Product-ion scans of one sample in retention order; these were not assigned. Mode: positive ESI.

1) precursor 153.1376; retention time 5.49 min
153.1376:100 89.0014:15 112.0172:8 98.0066:7 117.9587:4 101.0106:4 135.9691:2 100.0137:2 140.9745:2 79.9961:1 118.9666:1 88.0036:1 110.0159:1

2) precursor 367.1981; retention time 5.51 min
367.1980:100 124.9369:36 255.0720:25 142.9472:12 98.9834:12 267.1638:3 265.2339:3 226.2059:2 339.0627:2 109.8904:2 250.1870:2 84.9459:2

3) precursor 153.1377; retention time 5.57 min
153.1377:100 89.0014:12 112.0172:8 98.0066:6 117.9587:3 101.0105:3 135.9693:2 100.0137:2 140.9745:1 79.9961:1 88.0038:1 118.9670:1 110.0160:1

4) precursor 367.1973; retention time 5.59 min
367.1968:100 124.9367:34 255.0713:26 98.9835:13 142.9469:11 95.0849:3 362.0364:2 82.9302:2 331.2158:2 249.2863:2 291.1738:1

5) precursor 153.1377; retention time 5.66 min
153.1375:100 89.0014:11 112.0172:6 98.0066:5 117.9586:3 101.0104:3 135.9693:2 100.0136:1 140.9745:1 88.0036:1 79.9960:1 118.9666:1

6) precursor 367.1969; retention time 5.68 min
367.1972:100 124.9367:40 255.0719:30 142.9471:12 98.9833:8 95.0851:2 91.8653:2 161.1312:1 299.7078:1 295.3128:1

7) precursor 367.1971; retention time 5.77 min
367.1973:100 124.9368:38 255.0719:27 142.9474:12 98.9837:9 81.0694:2

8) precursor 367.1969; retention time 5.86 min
367.1970:100 124.9368:46 255.0720:30 142.9471:15 98.9836:11 95.0854:2 83.0852:2

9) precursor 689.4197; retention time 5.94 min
367.1964:100 124.9367:16 255.0718:13 142.9474:5

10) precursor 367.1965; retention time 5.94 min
367.1968:100 124.9368:40 255.0718:28 98.9836:11 142.9471:10 255.0449:1

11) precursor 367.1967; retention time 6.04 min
367.1970:100 124.9368:39 255.0719:26 98.9837:17 142.9472:12 97.1009:1 109.1009:1 85.1008:1

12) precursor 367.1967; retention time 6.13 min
367.1969:100 124.9367:43 255.0718:26 98.9836:15 142.9472:12 275.9598:1 97.1009:1

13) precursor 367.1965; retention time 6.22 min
367.1969:100 124.9366:39 255.0717:29 98.9836:13 142.9472:11

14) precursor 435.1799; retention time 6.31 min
367.1962:100 255.0714:19 124.9366:17 142.9471:6

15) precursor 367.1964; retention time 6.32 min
367.1966:100 124.9366:38 255.0715:29 142.9472:12 98.9836:10 299.1211:2 255.0445:1

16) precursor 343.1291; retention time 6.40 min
343.1293:100 283.1490:22 313.1607:20 253.1397:9 302.0748:8 91.8676:7 295.9172:7 185.8011:5 91.9349:5

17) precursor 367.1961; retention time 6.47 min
367.1968:100 124.9367:41 255.0718:25 142.9471:13 98.9835:8 299.1211:2

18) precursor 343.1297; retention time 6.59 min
343.1305:100 313.1608:12 283.1498:9 253.1410:5 301.0021:2 306.0422:2 231.9957:2 183.2097:2 220.8701:2 105.0321:2

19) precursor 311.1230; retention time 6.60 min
311.1243:100 142.9377:82 239.0511:40 293.2399:9 270.2771:7 281.0621:6 175.0333:5 270.3143:5 193.0059:4 216.2538:4 111.8880:4 123.0407:4

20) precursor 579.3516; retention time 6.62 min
327.0761:100 579.3553:62 453.2166:45 85.1006:16 343.1312:9 327.1148:4

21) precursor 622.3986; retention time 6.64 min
579.3563:100 327.0760:80 453.2161:45 85.1008:11 311.1232:4

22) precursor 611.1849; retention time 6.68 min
356.0683:100 91.0568:82 355.0674:70 285.0079:47 239.0936:45 299.0597:37 286.0079:34 300.0602:33 167.0544:29 240.0942:28 419.9935:15 374.0784:14 221.0821:10 149.0439:10 114.0728:10 168.0548:9 303.0184:9 373.0783:9 418.9937:8 268.9770:8 416.0342:8 345.9741:6

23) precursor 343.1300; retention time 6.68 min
343.1293:100 283.1494:11 313.1596:5 253.1405:3 216.9644:2 83.0844:2 160.1953:2 157.0570:2

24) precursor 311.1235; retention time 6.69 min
311.1243:100 142.9376:85 239.0515:19 270.2771:6 293.2376:4 175.0329:4

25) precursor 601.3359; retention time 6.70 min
601.3372:100 486.3641:28 175.0721:14 471.3406:12 91.8678:3 142.9375:2 426.6918:2 211.0899:2 175.1506:2 517.5079:2 83.8789:2

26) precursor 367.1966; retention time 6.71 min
367.1974:100 124.9367:43 255.0718:28 142.9469:13 98.9835:10 137.0564:2 162.9970:2 286.6924:2 102.1324:2 116.8385:2

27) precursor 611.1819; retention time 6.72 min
356.0683:100 91.0568:85 355.0677:67 285.0079:48 239.0934:45 299.0599:39 286.0082:37 300.0605:36 167.0544:30 240.0941:28 419.9927:17 374.0793:13 418.9928:10 268.9767:9 149.0438:9 373.0785:9 221.0829:9 92.0555:8 114.0726:8 416.0348:8 345.9748:8 168.0544:7

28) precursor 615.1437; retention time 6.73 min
615.1359:100 343.1292:49 411.1171:15 91.0569:10 358.0659:9 357.0671:6 287.0058:6 241.0909:6 360.0634:4 359.0662:4 301.0560:3 311.1245:3 302.0582:3 142.9378:3 167.0547:3 356.0681:3 288.0071:3 303.0583:3 240.0946:3 90.9761:3 93.0534:2 479.1045:2

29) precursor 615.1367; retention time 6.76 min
615.1362:100 343.1295:41 411.1161:15 358.0662:12 91.0570:8 357.0662:7 359.0641:5 360.0637:5 287.0059:4 288.0062:4 90.9761:3 301.0563:3 302.0588:3 93.0538:3 241.0914:3 300.0611:3 303.0569:3 167.0544:2 311.1246:2 239.0948:2 242.0899:2 240.0950:2

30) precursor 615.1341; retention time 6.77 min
615.1364:100 343.1294:49 411.1158:16 91.0568:14 358.0662:10 357.0662:9 359.0644:5 287.0056:5 360.0630:5 288.0067:5 93.0539:5 90.9763:4 301.0585:4 302.0565:4 240.0948:3 343.1711:3 356.0701:3 167.0548:3 239.0934:3 241.0907:3 142.9379:3 149.0431:2

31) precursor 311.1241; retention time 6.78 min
142.9377:100 311.1237:99 239.0511:26 270.2772:12 293.2389:11 175.0317:7 237.1075:6 91.8671:5 121.9658:4 221.2432:4 136.9992:4 189.0450:3

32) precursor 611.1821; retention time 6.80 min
356.0685:100 91.0568:73 355.0677:65 285.0079:45 239.0936:43 299.0600:36 286.0080:34 300.0604:34 240.0945:27 167.0544:26 419.9930:16 374.0787:13 221.0830:10 268.9773:9 418.9930:9 373.0777:8 149.0440:8 114.0725:8 92.0555:7 345.9747:7 168.0547:6 269.9766:6

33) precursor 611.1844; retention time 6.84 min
356.0686:100 91.0569:90 355.0677:73 285.0080:57 239.0937:46 299.0598:43 286.0083:38 300.0603:33 167.0546:28 240.0945:26 419.9928:17 374.0781:14 149.0441:11 268.9767:11 221.0836:9 418.9924:9 373.0794:9 222.0850:8 168.0537:8 114.0726:8 344.9740:7 92.0554:7

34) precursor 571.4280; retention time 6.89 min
515.3676:100 571.4285:86 499.3376:12 367.1960:11 514.3566:4

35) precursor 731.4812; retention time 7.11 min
343.1294:100 663.2719:57 495.2622:18 439.1988:14 551.3233:12 384.1567:7 383.1375:6 515.3839:6 663.4482:6 91.8681:5 232.8835:4 84.0863:4 75.0220:4

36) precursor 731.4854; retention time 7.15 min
343.1292:100 663.2689:39 495.2638:22 439.1984:20 607.3845:17 663.4503:11 551.3271:10 383.1372:9 91.8686:9 515.3818:6 91.8633:4 238.0810:4 528.6709:3

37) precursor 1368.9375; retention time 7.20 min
495.2628:100 663.4498:86 551.3245:53 607.3870:51 439.2011:42 383.1386:15 327.0764:5 495.1873:3

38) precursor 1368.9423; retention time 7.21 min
495.2629:100 663.4502:90 607.3867:58 551.3244:52 439.2005:39 383.1397:15 867.5946:3 925.4832:3

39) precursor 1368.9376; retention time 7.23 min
495.2627:100 663.4493:89 551.3240:64 607.3875:58 439.2008:45 383.1377:22 91.8672:11 495.3291:8 1303.9307:6 1049.1102:6 551.3973:6 502.8300:5 561.6388:5 736.5207:5 91.8582:4

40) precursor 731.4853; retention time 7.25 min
343.1296:100 663.2698:50 495.2640:21 439.1989:14 607.3870:12 551.3237:11 663.4474:7 515.3786:6 343.0887:6 383.1373:5 731.4949:4 647.1221:4 384.1568:3 260.1873:3 320.8663:3 546.3604:3

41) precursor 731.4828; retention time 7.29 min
343.1295:100 663.2701:48 495.2622:13 607.3895:5 383.1397:4 439.1983:4 551.3266:3

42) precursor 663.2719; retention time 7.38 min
343.1295:100 495.2630:51 439.2007:31 663.2698:30 551.3251:29 383.1390:20 607.3874:19 327.0759:12

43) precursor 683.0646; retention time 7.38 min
343.1294:100 411.1164:37 479.1032:15 90.9762:4 158.9629:4 344.1314:3

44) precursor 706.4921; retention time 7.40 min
495.2631:100 439.2007:58 607.3878:52 551.3247:50 663.4496:38 383.1389:26 327.0761:11 706.4966:4

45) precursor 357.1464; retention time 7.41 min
357.1452:100 327.1758:55 297.0924:25 297.1670:10 159.0644:6 185.1526:6 91.8656:5 209.0784:4 194.0560:3

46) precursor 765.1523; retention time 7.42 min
765.1514:100 357.1447:12 102.1272:12 91.0570:6 425.1302:5 287.0051:4 85.0169:4 709.8727:4 388.3304:3 357.0736:3 217.1216:3 603.1285:3 151.1173:3 243.9862:3 149.0397:3 88.9581:3

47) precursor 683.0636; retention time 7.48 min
343.1292:100 411.1167:40 479.1033:15 90.9761:5 384.1538:3

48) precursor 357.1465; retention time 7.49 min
357.1450:100 327.1759:24 297.0916:16 297.1650:6 159.0643:4 91.8665:4 185.1513:4 137.0563:3 258.9480:2 97.0059:2

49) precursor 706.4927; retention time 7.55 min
495.2625:100 607.3861:53 439.2000:50 551.3236:43 663.4479:36 383.1382:31 327.0762:14 706.4968:12 580.3602:6 495.1880:3

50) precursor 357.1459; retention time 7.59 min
357.1449:100 327.1760:21 297.0927:13 297.1651:4 91.8681:3 185.1524:2 115.9670:2 93.9673:2

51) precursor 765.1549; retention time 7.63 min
765.1509:100 357.1443:30 425.1320:11 85.0170:6 493.1188:6 442.4580:5 107.9539:5 135.1594:4

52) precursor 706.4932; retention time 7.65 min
495.2622:100 607.3875:53 551.3250:52 439.2000:50 663.4487:39 327.0753:22 383.1367:20 706.4968:14 580.3602:9 454.2225:5 328.0794:4 343.1276:4 700.0653:4 386.3683:3 326.2687:3 128.1414:3 241.8935:3

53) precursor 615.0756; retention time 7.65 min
343.1292:100 411.1164:32 90.9760:7 158.9631:4 479.1048:4

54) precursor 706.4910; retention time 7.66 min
495.2633:100 439.2013:52 607.3876:47 551.3239:46 663.4505:38 383.1398:28 327.0748:23 706.4985:20 328.0795:9 580.3582:7 454.2155:6 91.8656:5 661.3619:4 604.6783:4

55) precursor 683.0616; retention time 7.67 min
343.1294:100 411.1167:36 479.1042:15 90.9763:5 158.9634:4

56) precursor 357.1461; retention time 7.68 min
357.1470:100 327.1764:17 297.0930:14 159.0650:3 91.8672:3 200.8011:2

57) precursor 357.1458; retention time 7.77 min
357.1463:100 327.1766:10 297.0925:10 91.8664:2 204.8090:2 121.8838:1 214.9029:1

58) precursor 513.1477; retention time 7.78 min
365.2042:100 401.1712:57 445.1595:41 321.2154:9 142.9379:7 164.9195:4 467.1412:4

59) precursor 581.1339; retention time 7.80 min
365.2040:100 401.1706:53 445.1602:43 321.2133:10 467.1407:10 142.9379:9 164.9200:5 91.8677:3

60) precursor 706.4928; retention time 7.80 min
495.2630:100 551.3249:61 439.2008:58 607.3883:57 706.4968:36 383.1373:29 663.4464:29 327.0767:19 580.3625:15 328.0802:8 357.1478:5 83.0982:4

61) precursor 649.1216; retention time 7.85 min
365.2043:100 445.1602:69 401.1713:47 467.1421:14 581.1308:11 142.9375:10 90.9763:9 164.9191:8 365.1606:7 513.1458:6 321.2140:6 158.9629:5 645.1483:5 390.1846:4 191.1158:3

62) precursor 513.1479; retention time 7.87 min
365.2042:100 401.1708:53 445.1605:45 321.2140:10 142.9378:7 164.9195:4 467.1421:3

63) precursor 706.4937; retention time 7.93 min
495.2634:100 551.3246:55 439.2006:53 607.3879:50 663.4507:40 327.0763:40 706.4964:34 383.1399:28 580.3620:20 328.0805:12 454.2191:11 453.2162:8 357.1467:8 579.3539:6 91.8680:5 563.7010:5 85.1010:5 372.1631:5 314.1798:5 124.1461:5

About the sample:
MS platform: Q Exactive
This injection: run type: blank
Title: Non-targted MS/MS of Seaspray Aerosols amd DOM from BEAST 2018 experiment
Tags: DOM, Seaspray, Aerosol
Repository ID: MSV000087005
